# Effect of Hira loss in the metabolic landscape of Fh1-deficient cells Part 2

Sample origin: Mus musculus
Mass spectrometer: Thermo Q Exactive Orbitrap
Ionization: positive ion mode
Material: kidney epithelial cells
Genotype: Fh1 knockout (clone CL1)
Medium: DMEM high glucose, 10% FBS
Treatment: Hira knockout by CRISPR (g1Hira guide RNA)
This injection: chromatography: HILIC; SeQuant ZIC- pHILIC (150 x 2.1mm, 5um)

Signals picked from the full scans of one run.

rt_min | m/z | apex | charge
11.58 | 330.073 | 1.7e6 | -
11.60 | 98.984 | 1.6e6 | -
11.62 | 173.021 | 1.8e6 | -
11.66 | 104.107 | 2.1e8 | 1
11.70 | 231.097 | 5.3e6 | 1
11.72 | 399.144 | 2.5e7 | 1
11.74 | 104.107 | 1.5e8 | -
11.74 | 273.119 | 9.0e6 | 1
11.74 | 234.077 | 6.5e6 | 1
11.74 | 156.077 | 4.5e6 | 1
11.74 | 262.151 | 2.4e6 | -
11.74 | 184.066 | 1.6e6 | -
11.77 | 171.113 | 8.0e6 | -
11.77 | 519.179 | 3.0e6 | 1
11.77 | 831.029 | 2.9e6 | -
11.77 | 203.053 | 2.1e6 | -
11.79 | 308.091 | 7.2e7 | 1
11.79 | 130.050 | 4.2e6 | 1
11.81 | 296.064 | 1.0e7 | 1
11.81 | 147.076 | 5.5e6 | 1
11.81 | 276.119 | 3.7e6 | 1
11.83 | 104.071 | 4.8e6 | -
11.83 | 293.098 | 2.3e6 | 1
11.83 | 830.862 | 1.9e6 | -
11.85 | 213.098 | 7.2e6 | 1
11.85 | 214.091 | 4.3e6 | -
11.85 | 423.130 | 2.7e6 | 1
11.87 | 212.043 | 1.5e7 | 1
11.89 | 608.088 | 9.7e6 | 1
11.89 | 204.087 | 5.8e6 | 1
11.89 | 138.055 | 2.0e6 | -
11.91 | 625.115 | 2.6e6 | 1
11.93 | 104.107 | 8.1e7 | -
12.06 | 265.112 | 6.9e6 | 1
12.06 | 830.946 | 2.9e6 | -
12.06 | 831.113 | 2.9e6 | -
12.06 | 831.280 | 2.0e6 | -
12.06 | 190.107 | 1.8e6 | -
12.08 | 105.110 | 6.7e6 | 1
12.10 | 104.107 | 1.2e8 | 1
12.10 | 428.036 | 5.3e6 | 1
12.10 | 204.087 | 4.5e6 | -
12.10 | 186.076 | 2.5e6 | 1
12.10 | 138.055 | 1.5e6 | -
12.14 | 416.860 | 2.4e6 | 1
12.16 | 335.073 | 4.5e6 | 1
12.18 | 98.984 | 4.7e6 | -
12.18 | 140.011 | 2.3e6 | -
12.41 | 265.112 | 4.3e6 | 1
12.41 | 617.948 | 3.5e6 | -
12.41 | 617.822 | 2.9e6 | 2
12.41 | 618.198 | 2.6e6 | -
12.41 | 706.082 | 2.0e6 | -
12.41 | 706.225 | 1.9e6 | -
12.41 | 705.939 | 1.6e6 | 1
12.50 | 618.073 | 3.3e6 | -
12.62 | 191.066 | 1.7e6 | 1
12.71 | 147.076 | 2.2e6 | -
12.71 | 830.946 | 1.8e6 | -
12.73 | 291.130 | 4.9e7 | 1
12.73 | 831.113 | 1.8e6 | -
12.73 | 831.029 | 1.6e6 | -
12.75 | 584.088 | 7.9e6 | 1
12.75 | 242.642 | 6.5e6 | 2
12.75 | 405.009 | 5.0e6 | 1
12.75 | 422.036 | 3.3e6 | 1
12.79 | 205.155 | 2.3e6 | 1
12.87 | 327.596 | 2.7e6 | 2
12.89 | 194.084 | 4.6e6 | -
12.94 | 508.003 | 3.0e7 | 1
12.96 | 212.095 | 1.2e8 | 1
12.96 | 136.062 | 5.7e6 | 1
12.98 | 290.146 | 2.7e6 | 1
13.02 | 375.114 | 9.9e6 | 1
13.34 | 238.038 | 2.8e7 | 1
13.36 | 613.159 | 7.3e6 | 1
13.36 | 307.083 | 1.8e6 | 2
13.40 | 203.150 | 7.8e6 | 1
13.42 | 714.726 | 2.5e6 | -
13.42 | 714.559 | 1.7e6 | 3
13.52 | 263.087 | 3.8e6 | 1
13.65 | 714.642 | 2.3e6 | -
13.71 | 779.609 | 1.5e6 | -
13.73 | 502.002 | 4.4e6 | 1
13.73 | 484.976 | 2.8e6 | 1
13.73 | 714.809 | 2.0e6 | -
13.78 | 369.249 | 1.6e6 | 1
13.86 | 357.249 | 2.4e6 | 1
13.90 | 189.160 | 1.2e7 | 1
14.07 | 483.992 | 2.0e6 | 1
14.09 | 464.081 | 2.5e6 | 1
14.14 | 104.071 | 3.3e6 | -
14.16 | 137.071 | 1.5e8 | 1
14.16 | 424.102 | 1.8e7 | 1
14.16 | 446.084 | 1.5e6 | 1
14.41 | 598.068 | 3.1e6 | 1
14.47 | 161.128 | 3.4e6 | 1
14.55 | 132.077 | 2.1e6 | -
14.64 | 523.998 | 1.6e6 | 1
14.70 | 455.081 | 4.4e6 | 1
14.72 | 246.181 | 9.4e6 | 1
15.21 | 169.095 | 1.7e6 | 1
15.23 | 147.113 | 7.0e7 | 1
15.23 | 130.086 | 3.1e7 | 1
15.23 | 358.200 | 2.4e7 | 1
15.23 | 148.116 | 4.7e6 | 1
15.23 | 146.165 | 2.3e6 | -
15.23 | 129.102 | 1.5e6 | 1
15.28 | 423.183 | 1.7e6 | 1
15.64 | 386.206 | 1.1e7 | 1
15.66 | 175.119 | 1.6e8 | 1
15.66 | 176.116 | 2.3e6 | 1
15.68 | 146.165 | 2.0e6 | 1
15.68 | 102.128 | 1.9e6 | 1
15.85 | 189.135 | 2.2e6 | 1
17.06 | 239.139 | 2.0e6 | -
17.53 | 234.077 | 5.0e6 | -
17.59 | 146.165 | 3.4e6 | 1
17.62 | 168.946 | 3.5e6 | -
17.70 | 212.033 | 1.7e6 | -
17.78 | 208.938 | 1.2e7 | -
17.78 | 727.820 | 2.6e6 | -
17.78 | 274.935 | 2.2e6 | -
17.78 | 442.901 | 1.9e6 | -
17.78 | 128.960 | 1.5e6 | -
17.80 | 252.928 | 1.4e7 | -
17.80 | 811.803 | 3.5e6 | 1
17.80 | 769.812 | 2.6e6 | 1
17.80 | 853.794 | 2.5e6 | -
17.80 | 643.838 | 2.1e6 | -
17.80 | 780.802 | 2.1e6 | 1
17.80 | 862.812 | 1.9e6 | 1
17.80 | 895.786 | 1.7e6 | -
17.80 | 707.811 | 1.6e6 | -
17.82 | 296.918 | 2.5e7 | 1
17.82 | 424.864 | 2.2e7 | 1
17.82 | 486.865 | 1.8e7 | 1
17.82 | 380.900 | 1.7e7 | 1
17.82 | 526.883 | 1.4e7 | 1
17.82 | 314.903 | 6.3e6 | -
17.82 | 778.830 | 3.8e6 | 1
17.82 | 420.867 | 3.6e6 | -
17.82 | 782.775 | 3.1e6 | -
17.82 | 758.821 | 2.4e6 | 1
17.82 | 844.775 | 1.7e6 | -
17.82 | 623.829 | 1.5e6 | -
17.84 | 128.953 | 5.0e8 | 1
17.84 | 234.918 | 1.5e8 | 1
17.84 | 274.910 | 1.2e8 | 1
17.84 | 168.946 | 7.7e7 | -
17.84 | 380.874 | 3.1e7 | 1
17.84 | 402.882 | 3.0e7 | 1
17.84 | 446.846 | 2.4e7 | 1
17.84 | 548.865 | 1.5e7 | 1
17.84 | 632.847 | 1.4e7 | -
17.84 | 552.810 | 1.3e7 | 1
17.84 | 486.838 | 1.2e7 | 1
17.84 | 614.811 | 7.4e6 | -
17.84 | 530.829 | 7.1e6 | 1
17.84 | 358.892 | 6.8e6 | 1
17.84 | 884.794 | 6.7e6 | -
17.84 | 822.794 | 6.1e6 | 1
17.84 | 636.793 | 6.1e6 | 1
17.84 | 698.793 | 5.3e6 | -
17.84 | 658.774 | 4.6e6 | -
17.84 | 358.918 | 3.1e6 | -
17.84 | 764.738 | 1.9e6 | -
17.84 | 742.757 | 1.6e6 | -
17.84 | 833.784 | 1.5e6 | -
17.87 | 340.882 | 5.5e7 | 1
17.87 | 508.847 | 1.0e7 | 1
17.87 | 592.829 | 9.8e6 | 1
17.87 | 676.811 | 8.6e6 | -
17.87 | 694.848 | 6.0e6 | 1
17.87 | 592.802 | 4.0e6 | 1
17.87 | 720.775 | 3.0e6 | -
17.87 | 804.758 | 2.4e6 | -
17.87 | 842.803 | 2.0e6 | -
17.87 | 612.838 | 1.8e6 | -
17.87 | 826.739 | 1.7e6 | -
17.87 | 791.794 | 1.6e6 | -
17.89 | 318.900 | 5.0e7 | 1
17.89 | 464.883 | 1.7e7 | 1
17.89 | 570.847 | 1.4e7 | -
17.89 | 654.829 | 1.1e7 | -
17.89 | 800.812 | 8.9e6 | -
17.89 | 610.865 | 6.3e6 | 1
17.89 | 212.936 | 5.7e6 | -
17.89 | 760.793 | 2.9e6 | -
17.89 | 128.948 | 2.9e6 | -
17.89 | 685.829 | 2.2e6 | -
17.89 | 674.838 | 2.2e6 | -
17.89 | 696.820 | 2.0e6 | 1
17.89 | 864.784 | 1.9e6 | 1
17.91 | 716.829 | 1.1e7 | 1
17.91 | 738.811 | 7.7e6 | 1
17.91 | 128.958 | 4.0e6 | -
17.91 | 354.895 | 2.5e6 | -
17.91 | 309.203 | 1.7e6 | -
17.97 | 128.968 | 2.0e6 | -
17.99 | 128.940 | 1.5e6 | -
18.01 | 568.784 | 1.5e6 | -
18.03 | 356.856 | 7.9e6 | 1
18.03 | 396.848 | 5.2e6 | -
18.03 | 418.856 | 4.4e6 | 1
18.03 | 462.820 | 3.0e6 | -
18.03 | 480.857 | 2.9e6 | 1
18.03 | 502.839 | 2.8e6 | -
18.03 | 440.838 | 2.7e6 | -
18.03 | 542.857 | 2.4e6 | 1
18.03 | 564.839 | 2.2e6 | -
18.03 | 648.821 | 1.8e6 | -
18.03 | 586.821 | 1.7e6 | -
18.03 | 670.803 | 1.6e6 | -
18.03 | 732.803 | 1.6e6 | -
18.03 | 524.821 | 1.6e6 | -
18.05 | 250.892 | 3.0e7 | 1
18.05 | 290.884 | 1.8e7 | 1
18.05 | 334.874 | 9.0e6 | 1
18.05 | 312.892 | 4.1e6 | 1
18.05 | 396.874 | 2.9e6 | -
18.05 | 268.902 | 2.9e6 | -
18.05 | 224.912 | 2.4e6 | -
18.07 | 144.927 | 1.1e8 | 1
18.07 | 184.920 | 1.8e7 | 1
18.07 | 372.830 | 4.3e6 | 1
18.07 | 412.822 | 2.5e6 | -
18.07 | 434.830 | 1.9e6 | -
18.07 | 496.830 | 1.9e6 | -
18.07 | 478.794 | 1.8e6 | -
18.07 | 228.910 | 1.6e6 | -
18.07 | 558.831 | 1.6e6 | -
18.07 | 580.813 | 1.6e6 | -
18.09 | 266.865 | 1.9e7 | 1
18.09 | 306.858 | 9.2e6 | 1
18.09 | 350.848 | 5.2e6 | -
18.09 | 328.866 | 2.8e6 | -
18.09 | 412.848 | 2.0e6 | -
18.09 | 428.796 | 1.6e6 | -
18.12 | 200.894 | 1.3e7 | -
18.12 | 78.956 | 7.4e6 | -
18.12 | 388.803 | 2.2e6 | -
18.12 | 202.892 | 2.0e6 | -
18.14 | 160.901 | 6.1e7 | 1
18.14 | 282.839 | 1.0e7 | 1
18.14 | 94.930 | 6.7e6 | -
18.14 | 322.832 | 4.5e6 | -
18.14 | 366.822 | 2.7e6 | 1
18.14 | 344.840 | 1.6e6 | -
18.14 | 428.822 | 1.6e6 | -
18.14 | 382.796 | 1.5e6 | -
18.16 | 176.875 | 1.5e7 | 1
18.16 | 216.868 | 4.5e6 | -
18.16 | 298.813 | 3.0e6 | -
18.33 | 250.051 | 4.5e6 | 1
18.41 | 146.165 | 3.9e6 | -
18.41 | 171.113 | 3.7e6 | -
18.41 | 234.918 | 2.3e6 | -
18.45 | 102.128 | 1.9e6 | -
18.58 | 171.113 | 3.9e6 | -
18.69 | 146.165 | 3.7e6 | -
19.53 | 102.128 | 1.7e6 | -
19.61 | 102.128 | 1.7e6 | -
19.79 | 102.128 | 1.7e6 | -
20.04 | 171.113 | 5.2e6 | -
20.04 | 79.021 | 1.9e6 | -
20.04 | 102.128 | 1.7e6 | -
20.21 | 128.953 | 1.6e6 | -
20.40 | 287.221 | 1.6e6 | -
20.53 | 102.128 | 1.6e6 | -
20.96 | 102.128 | 1.6e6 | -
20.98 | 146.165 | 2.1e6 | -
21.15 | 403.232 | 8.8e6 | 1
21.15 | 425.214 | 1.6e6 | 1
21.17 | 276.196 | 3.0e6 | 1
21.21 | 288.253 | 2.0e6 | 1
22.39 | 146.165 | 1.6e6 | -
24.45 | 171.113 | 5.1e6 | -
